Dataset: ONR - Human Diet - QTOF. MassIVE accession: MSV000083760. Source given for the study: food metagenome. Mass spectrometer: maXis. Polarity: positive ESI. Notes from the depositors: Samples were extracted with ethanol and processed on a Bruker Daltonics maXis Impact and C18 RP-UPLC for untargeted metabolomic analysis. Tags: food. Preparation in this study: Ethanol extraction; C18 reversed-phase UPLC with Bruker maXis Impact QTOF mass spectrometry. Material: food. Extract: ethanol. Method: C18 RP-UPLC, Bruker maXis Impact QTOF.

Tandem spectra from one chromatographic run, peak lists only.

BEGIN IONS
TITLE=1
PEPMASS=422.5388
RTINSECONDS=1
98.976 20
112.991 28
131.001 100
149.010 77
END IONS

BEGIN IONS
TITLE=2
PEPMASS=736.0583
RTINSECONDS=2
115.036 9
131.002 17
149.014 9
167.022 2
377.018 8
602.024 6
622.027 44
623.029 5
644.010 100
645.013 17
END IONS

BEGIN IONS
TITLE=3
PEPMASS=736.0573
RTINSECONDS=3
115.036 10
131.001 15
149.011 11
377.017 12
540.014 4
602.022 3
622.030 44
623.033 10
644.012 100
645.012 19
END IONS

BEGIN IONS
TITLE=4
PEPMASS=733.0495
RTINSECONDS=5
115.035 14
131.001 25
149.010 7
150.015 5
167.022 4
377.014 15
622.027 44
623.032 9
644.009 100
645.015 16
END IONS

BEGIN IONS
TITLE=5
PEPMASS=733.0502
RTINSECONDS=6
115.036 20
131.001 21
149.013 7
377.017 13
602.028 4
622.030 46
623.033 6
644.011 100
645.014 15
698.012 3
END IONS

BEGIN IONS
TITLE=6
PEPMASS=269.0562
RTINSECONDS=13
90.977 4
98.981 3
104.107 13
104.992 100
105.110 7
116.993 14
135.003 9
165.013 4
203.053 27
267.162 21
END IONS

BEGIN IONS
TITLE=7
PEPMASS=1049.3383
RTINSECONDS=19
362.097 10
365.106 100
366.109 13
367.111 3
533.155 3
END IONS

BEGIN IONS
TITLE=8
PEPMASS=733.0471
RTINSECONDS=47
115.036 10
131.001 26
149.011 9
365.102 6
377.012 12
602.026 6
622.030 50
623.033 8
644.008 100
645.028 10
END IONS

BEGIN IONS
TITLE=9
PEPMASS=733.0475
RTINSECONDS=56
115.035 9
131.004 16
149.012 12
377.015 20
386.020 11
602.027 7
622.033 41
623.049 6
644.012 100
645.007 6
END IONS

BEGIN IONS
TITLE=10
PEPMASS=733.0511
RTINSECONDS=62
115.038 11
131.002 29
149.013 7
377.015 23
386.024 7
622.028 45
623.028 6
644.012 100
645.012 17
END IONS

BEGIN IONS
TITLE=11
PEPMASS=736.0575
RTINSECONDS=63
115.035 18
131.001 19
149.011 6
365.104 4
377.019 8
602.030 4
622.026 31
623.032 7
644.011 100
645.012 12
END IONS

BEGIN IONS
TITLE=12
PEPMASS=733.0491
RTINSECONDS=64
115.037 11
131.002 19
149.011 7
167.022 5
377.016 14
602.023 6
622.032 41
623.021 9
644.012 100
645.016 14
END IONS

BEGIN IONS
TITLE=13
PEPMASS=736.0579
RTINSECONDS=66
115.035 10
131.001 16
149.013 9
167.021 7
377.017 12
602.024 9
622.030 44
623.025 7
644.010 100
645.006 19
END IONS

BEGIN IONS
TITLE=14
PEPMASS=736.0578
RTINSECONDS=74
115.036 16
131.002 25
149.011 15
377.016 16
602.020 7
622.029 56
623.027 15
644.012 100
645.012 28
646.017 5
END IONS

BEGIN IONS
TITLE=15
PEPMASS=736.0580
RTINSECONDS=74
115.037 17
131.002 24
149.011 7
151.006 3
377.018 12
602.033 3
622.029 28
623.024 8
644.010 100
645.014 13
END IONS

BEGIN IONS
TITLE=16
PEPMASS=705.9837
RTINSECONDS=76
365.103 6
602.022 20
603.028 6
644.010 100
645.016 8
705.978 30
END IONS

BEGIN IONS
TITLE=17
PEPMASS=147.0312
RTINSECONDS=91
62.983 44
91.054 100
104.047 35
117.057 58
118.065 27
124.016 58
END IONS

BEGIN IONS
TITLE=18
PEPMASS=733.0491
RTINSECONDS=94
112.990 7
115.037 24
131.001 20
149.012 12
167.022 7
377.018 21
622.028 60
623.037 13
644.008 100
645.004 19
END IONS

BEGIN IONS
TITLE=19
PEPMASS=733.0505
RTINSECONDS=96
115.037 18
131.001 25
149.012 11
377.013 16
386.017 4
602.029 4
622.027 48
623.033 9
644.012 100
645.012 15
END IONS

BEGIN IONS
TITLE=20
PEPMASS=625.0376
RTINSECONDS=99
393.971 2
475.994 2
477.990 4
540.006 12
558.016 4
622.029 100
623.031 18
END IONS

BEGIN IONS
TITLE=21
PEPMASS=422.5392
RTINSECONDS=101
131.002 100
149.011 43
167.023 24
220.932 18
END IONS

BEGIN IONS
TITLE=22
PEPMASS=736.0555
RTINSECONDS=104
115.037 14
131.001 17
149.011 5
167.023 3
377.021 8
602.032 4
622.028 30
623.027 8
644.011 100
645.015 17
END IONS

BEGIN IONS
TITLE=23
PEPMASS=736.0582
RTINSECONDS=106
115.038 10
131.001 13
149.012 16
377.013 8
602.020 6
622.028 31
623.030 5
644.009 100
645.012 17
END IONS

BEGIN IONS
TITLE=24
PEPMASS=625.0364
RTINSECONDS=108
393.970 3
455.988 2
475.995 2
477.989 4
540.006 11
558.016 4
622.029 100
623.032 18
END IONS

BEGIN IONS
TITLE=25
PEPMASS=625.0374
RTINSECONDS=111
393.970 2
455.988 2
475.994 2
477.989 4
540.006 11
558.016 4
622.029 100
623.032 18
END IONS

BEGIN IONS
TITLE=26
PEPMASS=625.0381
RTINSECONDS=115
393.971 3
455.988 2
475.994 2
477.990 4
540.006 11
558.017 4
622.029 100
623.032 17
END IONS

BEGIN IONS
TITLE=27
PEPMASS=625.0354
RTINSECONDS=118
393.971 2
455.988 2
475.994 3
477.990 4
540.006 11
558.017 4
622.029 100
623.032 18
END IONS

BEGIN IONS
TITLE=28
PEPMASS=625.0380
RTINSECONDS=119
393.971 3
455.988 3
475.994 3
477.990 5
540.007 12
558.018 4
622.029 100
623.032 17
END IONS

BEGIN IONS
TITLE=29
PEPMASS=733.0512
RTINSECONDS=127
115.037 12
131.002 33
149.013 19
377.018 14
386.023 5
602.022 9
622.027 36
623.035 6
644.010 100
645.014 11
END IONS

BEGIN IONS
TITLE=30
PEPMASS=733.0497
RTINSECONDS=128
112.991 3
115.037 9
131.002 15
149.011 8
167.024 3
377.018 8
622.027 28
623.028 6
644.011 100
645.010 10
END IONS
